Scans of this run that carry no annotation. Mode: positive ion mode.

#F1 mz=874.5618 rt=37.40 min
strong (>30%): 689.773 787.566 789.469 856.564
medium (5-30%): 286.882 335.955 336.941 790.198 794.240 815.669 830.970 838.566 857.656 866.133
weak (<5%): 590.935 674.995 744.346 832.276

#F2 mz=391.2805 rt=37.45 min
strong (>30%): 148.951 279.079
medium (5-30%): 71.099 113.100 166.961 260.937

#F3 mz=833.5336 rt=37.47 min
strong (>30%): 184.071
medium (5-30%): 185.076 219.171 746.475
weak (<5%): 210.757

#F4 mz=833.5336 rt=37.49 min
strong (>30%): 592.408 746.609 748.097 774.651 815.593
medium (5-30%): 184.111 219.251 355.170 356.157 448.901 539.275 648.571 735.514 770.545 773.822 775.565 786.478 816.931

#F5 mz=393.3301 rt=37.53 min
strong (>30%): 149.035 150.080 281.258 375.374 376.312
medium (5-30%): 148.123 151.012 155.020 167.032 169.166 193.216 239.212 263.171 279.133 280.290 333.282 335.284 347.303

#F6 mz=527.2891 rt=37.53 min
strong (>30%): 123.046 161.061 175.113 259.088 289.098 321.126 395.211
medium (5-30%): 105.036 133.031 143.051 145.066 175.076 177.012 207.020 339.151 357.165 439.200 527.284

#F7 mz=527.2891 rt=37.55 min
strong (>30%): 289.054 321.185 395.282 509.295
medium (5-30%): 327.341 357.148 413.275 439.292 442.941 444.768 467.149 495.283 510.352 518.715
weak (<5%): 142.988 259.134 442.145 482.984

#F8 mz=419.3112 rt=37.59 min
strong (>30%): 127.030 275.086 293.122
medium (5-30%): 85.104 149.002 167.062 261.112 265.258 279.040 401.284
weak (<5%): 141.063 273.832 359.262

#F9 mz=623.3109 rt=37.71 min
strong (>30%): 623.310
medium (5-30%): 434.152 435.155
weak (<5%): 147.115 148.119 189.162 223.050 244.994 245.997 246.999 295.107 296.110 377.087 378.091 379.093 433.149 511.182 567.246

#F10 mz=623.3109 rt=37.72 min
strong (>30%): 567.255 623.306
medium (5-30%): 272.122 336.137 337.182 433.127 434.146 435.150 510.186 511.211 566.290
weak (<5%): 242.129 243.137 271.178 273.143 335.131 455.104

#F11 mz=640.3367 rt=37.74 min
strong (>30%): 623.428
medium (5-30%): 584.457 622.737

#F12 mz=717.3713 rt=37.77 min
strong (>30%): 438.775 482.273 503.222 652.833 660.766 698.641 699.488 701.335
medium (5-30%): 184.036 217.172 477.190 544.269 554.492 644.424 657.667 659.324 685.260 707.726

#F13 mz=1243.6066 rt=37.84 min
strong (>30%): 621.289 622.387 623.282
medium (5-30%): 510.106 566.399 623.901 740.459 1040.976 1127.013 1168.664 1176.619 1184.244 1219.170
weak (<5%): 511.121 1194.933

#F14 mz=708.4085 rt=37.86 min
strong (>30%): 266.331 303.313 500.139 531.744 535.667 556.040 576.777 612.106 621.365 638.116 642.120 673.661 677.009
medium (5-30%): 258.126 297.104 589.079 666.498 692.520

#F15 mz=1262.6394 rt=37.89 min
strong (>30%): 951.420 952.075 1057.362
medium (5-30%): 303.750 312.136 329.762 336.817 551.200 777.652 878.536 906.846 1140.072 1174.060 1226.967 1235.604 1245.575
weak (<5%): 726.245

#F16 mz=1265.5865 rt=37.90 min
strong (>30%): 643.325 644.314 645.303

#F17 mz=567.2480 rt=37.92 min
strong (>30%): 511.216
medium (5-30%): 273.275 335.253 337.222 377.140 378.141 379.184 455.252 510.334
weak (<5%): 280.148 336.167 509.293

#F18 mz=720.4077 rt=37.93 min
strong (>30%): 184.075 596.593 604.451 621.306 665.275 703.284
medium (5-30%): 172.182 185.954 255.027 419.348 497.288 502.529 541.163 608.072 609.121 636.563 676.536 702.451

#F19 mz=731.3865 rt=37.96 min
strong (>30%): 184.071
medium (5-30%): 111.091 185.075 453.096 509.149 510.160 643.284
weak (<5%): 111.054 166.057

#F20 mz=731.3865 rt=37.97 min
strong (>30%): 643.368 646.409 660.693 674.515 687.065 713.404
medium (5-30%): 344.104 464.207 478.275 512.535 527.596 573.232 599.817 607.728 628.506 651.608 675.258 716.585

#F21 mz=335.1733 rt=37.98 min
strong (>30%): 243.147 271.201 279.088
medium (5-30%): 213.115 215.139 223.010 277.110 281.112

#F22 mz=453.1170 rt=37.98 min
strong (>30%): 223.050
medium (5-30%): 143.084 159.079 175.014 205.039 241.060 279.112 297.123 397.057 453.119
weak (<5%): 141.069 147.019

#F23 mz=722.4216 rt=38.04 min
strong (>30%): 146.837 354.433 468.393 472.514 495.488 623.650 642.933 661.203 663.842 666.280 696.140 704.479
medium (5-30%): 177.096 338.952 572.653 592.743 594.920 687.752

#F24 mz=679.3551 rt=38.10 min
strong (>30%): 357.261 546.952 621.467 661.633
medium (5-30%): 150.044 184.048 221.010 334.284 369.271 392.432 417.784 510.510 552.359 564.278 612.535 614.919 662.646 679.359

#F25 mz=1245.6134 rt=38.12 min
strong (>30%): 243.026 439.433 625.203 745.828 811.138 864.518 868.754 998.513 1044.700 1071.876 1120.366 1124.407 1161.272 1185.207 1189.809 1215.377 1216.387 1226.225

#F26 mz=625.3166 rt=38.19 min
strong (>30%): 436.413 512.294 568.346 569.394
medium (5-30%): 147.161 170.968 224.044 245.183 373.190 378.262 380.222 381.096 419.201 434.337 437.335 513.294 607.422 621.212

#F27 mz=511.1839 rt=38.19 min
strong (>30%): 455.123 511.185
medium (5-30%): 223.049 224.052 225.055 280.115 281.117 454.120
weak (<5%): 241.060 242.063 279.112 298.125 299.126 398.058 399.062

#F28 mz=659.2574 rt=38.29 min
strong (>30%): 151.173 265.096 303.278 320.304 321.375 373.078 375.262 377.249 470.426 483.263 575.259 597.554 603.226 642.352 650.954
medium (5-30%): 161.162 169.048 496.680

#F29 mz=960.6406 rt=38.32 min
strong (>30%): 622.358 623.340 643.418 785.291
medium (5-30%): 340.370 340.994 621.096 683.411 723.863 782.226 810.743 820.555 823.945 847.975 857.604 902.236 919.658 941.839

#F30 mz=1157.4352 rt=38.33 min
strong (>30%): 685.223
medium (5-30%): 481.072 683.220 684.227 1101.372

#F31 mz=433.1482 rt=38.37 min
strong (>30%): 279.203 321.036 377.066
medium (5-30%): 215.099 223.039 244.892

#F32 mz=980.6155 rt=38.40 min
strong (>30%): 643.435
medium (5-30%): 818.602 962.708

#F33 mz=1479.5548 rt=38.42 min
strong (>30%): 877.585 1309.483 1377.264 1391.850 1418.288 1439.851
medium (5-30%): 843.055 1040.404 1100.651 1202.450 1210.893 1233.993 1248.672 1394.498 1410.850 1461.879 1464.865 1470.594

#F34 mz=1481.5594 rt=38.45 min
strong (>30%): 655.849 711.316 768.886 806.605 811.764 1039.028 1043.384 1153.219 1154.411 1338.172 1375.649 1376.309 1380.304 1437.135 1438.378 1445.518 1451.303 1464.866

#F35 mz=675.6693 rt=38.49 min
strong (>30%): 184.071
medium (5-30%): 185.074 481.075 589.312 619.196
weak (<5%): 202.037 276.964 352.420 531.340

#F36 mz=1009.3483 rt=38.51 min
strong (>30%): 481.073 897.221
medium (5-30%): 465.042 479.075 480.078 499.083 896.224
weak (<5%): 317.051

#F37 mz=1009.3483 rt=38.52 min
strong (>30%): 953.284
medium (5-30%): 896.235 897.246 952.422

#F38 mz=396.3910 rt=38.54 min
strong (>30%): 223.039
medium (5-30%): 241.180 242.123 254.267 282.855 296.186 310.967 351.171 366.192 368.407 378.378 379.384
weak (<5%): 159.044 177.846 215.175 290.278

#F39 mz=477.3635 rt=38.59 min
strong (>30%): 459.331 460.462
medium (5-30%): 193.130 298.271 307.037 308.999 313.306 338.118 365.301 372.133 399.266 405.734 417.100 418.327 429.266 431.360 435.504 439.073

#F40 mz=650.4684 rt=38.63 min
strong (>30%): 184.041 592.302 632.533 650.475
medium (5-30%): 164.014 380.312 382.003 394.285 412.014 478.375 507.218 543.971 545.385 565.083 568.145 588.298 607.433 633.386

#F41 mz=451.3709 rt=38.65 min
strong (>30%): 451.371
medium (5-30%): 113.919 147.115 262.961 395.095
weak (<5%): 131.929 133.099 161.130 165.030 189.161 215.139 223.049 279.111 331.126 338.992 339.034 360.320 433.156

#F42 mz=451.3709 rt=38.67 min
strong (>30%): 227.244 279.161 395.196 433.271
medium (5-30%): 159.094 215.240 223.114 225.018 374.300 387.193 387.840 391.280 396.130 407.354 409.298 415.326 435.152 443.262

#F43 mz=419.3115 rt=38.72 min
strong (>30%): 127.079 275.075 293.142
medium (5-30%): 85.102
weak (<5%): 71.099 261.106 289.062

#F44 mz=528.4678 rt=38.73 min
strong (>30%): 510.302 511.407 528.475
medium (5-30%): 329.230 371.189 372.167 385.175 411.095 426.347 443.075 468.541 469.376 470.427 484.262 485.518 493.148 519.885 520.508

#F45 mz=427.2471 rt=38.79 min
strong (>30%): 269.145 329.148
medium (5-30%): 129.004 178.956 247.041 261.032 287.217 409.228

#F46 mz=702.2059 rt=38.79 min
strong (>30%): 184.071 219.172 220.094 306.104
medium (5-30%): 133.084 179.104 185.075 207.995 260.161 263.096 339.283 346.174

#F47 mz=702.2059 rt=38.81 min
strong (>30%): 184.073 484.211 524.351 573.424 635.968 641.626 643.500 670.253 674.263 683.727 685.443
medium (5-30%): 518.524 617.223 625.876 642.462 645.279 653.061 684.541

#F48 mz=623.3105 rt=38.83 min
strong (>30%): 623.309
medium (5-30%): 434.152 435.154
weak (<5%): 147.115 148.119 184.071 216.143 244.993 271.202 272.206 273.209 296.108 378.092 379.092 433.149 455.121 511.183 567.246

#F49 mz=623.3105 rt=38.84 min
strong (>30%): 567.310
medium (5-30%): 241.134 271.123 272.241 273.175 278.988 336.148 337.258 378.114 433.119 434.173 435.136 510.161 511.187 566.221 605.473
weak (<5%): 242.231

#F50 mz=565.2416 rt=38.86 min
strong (>30%): 509.200
medium (5-30%): 271.231 279.109 335.158 424.428 453.120 546.478 547.415 548.433
weak (<5%): 509.929

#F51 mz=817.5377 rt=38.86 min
strong (>30%): 184.071 219.172 337.270
medium (5-30%): 120.965 155.978 163.110 185.075 195.001 339.286 359.253 361.268 381.234 383.250 457.225 479.211 481.228 518.335 534.080

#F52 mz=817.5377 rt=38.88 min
strong (>30%): 479.219 481.262 576.291 632.386 817.531
medium (5-30%): 219.132 383.335 457.278 459.386 575.597 688.401 732.436 758.406 786.329 799.541 800.751
weak (<5%): 465.342 771.578

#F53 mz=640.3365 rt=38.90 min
strong (>30%): 584.286 622.462 623.661
medium (5-30%): 311.298 344.077 547.216 554.274 555.054 565.921 580.387 582.624 584.904 594.009 595.258 613.084 617.937 621.824 626.572

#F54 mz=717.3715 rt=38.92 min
strong (>30%): 184.071 219.171
medium (5-30%): 163.110 177.089 179.104 217.156 285.239 313.269 482.186

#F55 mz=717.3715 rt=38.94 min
strong (>30%): 217.155 405.294 433.260 482.182 503.308 699.608
medium (5-30%): 184.055 219.197 328.735 522.255 619.584 632.169 644.431 655.097 657.570 680.667 698.919 700.513

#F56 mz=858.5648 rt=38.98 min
strong (>30%): 184.168 771.628 840.723
medium (5-30%): 504.014 516.688 526.947 538.385 597.673 621.681 651.779 673.598 774.040 798.666 799.681 801.812 814.270 826.676 841.604

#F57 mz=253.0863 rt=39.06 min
strong (>30%): 192.934 195.080 211.007 235.108
medium (5-30%): 59.065 151.099 169.063 174.951 177.046 207.217 217.187
weak (<5%): 236.274

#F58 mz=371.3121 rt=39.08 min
strong (>30%): 241.055 259.144 355.041
medium (5-30%): 128.988 146.948 328.976 353.162 354.409
weak (<5%): 111.050 194.940

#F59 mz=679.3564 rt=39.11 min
strong (>30%): 184.049 661.487 662.457
medium (5-30%): 367.224 524.378 538.640 563.428 573.470 592.449 618.557 619.291 620.385 621.863 635.467 642.668 643.278 657.513 660.564

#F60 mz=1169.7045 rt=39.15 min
strong (>30%): 367.350 437.171 462.839 529.255 574.952 617.499 631.271 684.208 724.471 816.175 846.460 1032.639 1048.183 1110.810 1125.573 1131.182 1147.042 1151.523

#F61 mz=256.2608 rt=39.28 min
strong (>30%): 238.138 239.201
medium (5-30%): 111.147 196.083 197.056 198.221 211.221 214.241 220.142 226.181 229.152
weak (<5%): 145.084 182.160

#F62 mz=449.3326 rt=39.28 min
strong (>30%): 260.989 393.082
medium (5-30%): 105.070 109.101 172.212 178.007 245.241 248.949 274.909 286.923 313.292 337.021 405.218 409.780

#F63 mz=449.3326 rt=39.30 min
strong (>30%): 393.023 431.335
medium (5-30%): 213.082 274.345 297.310 308.969 329.197 364.140 369.210 386.722 389.445 391.384 393.833 413.334 417.856 432.032
weak (<5%): 199.055 360.359

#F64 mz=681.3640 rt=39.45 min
strong (>30%): 495.557 496.482 551.133 561.656 583.699 587.570 607.463 619.583 621.176 623.490 625.497 627.098 646.485 662.664 663.506
medium (5-30%): 596.408 637.537 673.076

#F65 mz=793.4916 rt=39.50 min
strong (>30%): 120.965 184.071 335.254 337.270 339.285 455.211 457.227 459.242
medium (5-30%): 185.075 195.000 336.063 337.067 357.236 359.251 361.266
weak (<5%): 95.085 439.217

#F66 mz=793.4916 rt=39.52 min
strong (>30%): 455.227 457.211 459.207
medium (5-30%): 335.913 357.209 359.336 734.626 775.588
weak (<5%): 337.202 783.982

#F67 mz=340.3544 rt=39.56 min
strong (>30%): 305.327 322.256 323.292
medium (5-30%): 170.106 239.299 256.060 262.233 265.221 269.176 272.326 275.277 280.182 281.056 282.117 296.038 304.364
weak (<5%): 234.213 283.101

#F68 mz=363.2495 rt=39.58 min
strong (>30%): 247.140 345.229
medium (5-30%): 99.088 149.003 195.185 265.153 303.234 317.271
weak (<5%): 307.256 346.234

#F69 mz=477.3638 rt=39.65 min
strong (>30%): 417.257 459.424 460.320
medium (5-30%): 283.148 333.374 347.129 358.014 375.330 403.275 405.259 407.154 414.271 415.108 431.405 433.498 435.716 441.310 468.246

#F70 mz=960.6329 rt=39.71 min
strong (>30%): 592.181 604.358 606.221 763.223 793.987 826.132 840.496 873.414 875.776 897.723 900.631 901.807 902.881 940.303 942.200 943.650
medium (5-30%): 814.548 871.638

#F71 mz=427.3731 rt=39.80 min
strong (>30%): 269.149 287.186
medium (5-30%): 128.989
weak (<5%): 111.067 409.261

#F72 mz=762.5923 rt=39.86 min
strong (>30%): 183.960 577.551
medium (5-30%): 185.047 339.333 424.335 480.384 523.396 616.519 621.518 639.620 677.286 719.470 720.472 744.558 745.541
weak (<5%): 498.519 524.449 726.347

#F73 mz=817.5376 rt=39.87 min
strong (>30%): 184.071
medium (5-30%): 120.965 176.866 185.075 228.201 283.017 339.286 359.255 381.237 457.231 459.243 479.210 481.227 507.249 519.448 549.443 760.904 798.789

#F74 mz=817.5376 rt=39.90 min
strong (>30%): 459.301 479.232 817.538
medium (5-30%): 184.125 431.367 457.273 461.275 465.336 470.197 481.270 507.278 732.566 751.698 757.396 758.669 773.568 799.614 800.662

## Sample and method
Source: Homo sapiens
Acquired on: LTQ Orbitrap Velos
Preparation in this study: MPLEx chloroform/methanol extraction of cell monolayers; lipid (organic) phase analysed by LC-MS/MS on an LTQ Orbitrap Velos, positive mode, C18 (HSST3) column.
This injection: time: 24 h; method: lipidomics LC-MS/MS, positive mode, C18 column, LTQ Orbitrap Velos; material: cultured lung cells, lipid extract; extract: MPLEx chloroform/methanol, organic phase (lipids); treatment: pandemic H1N1 influenza virus (Cal04); strain: Calu-3
Study: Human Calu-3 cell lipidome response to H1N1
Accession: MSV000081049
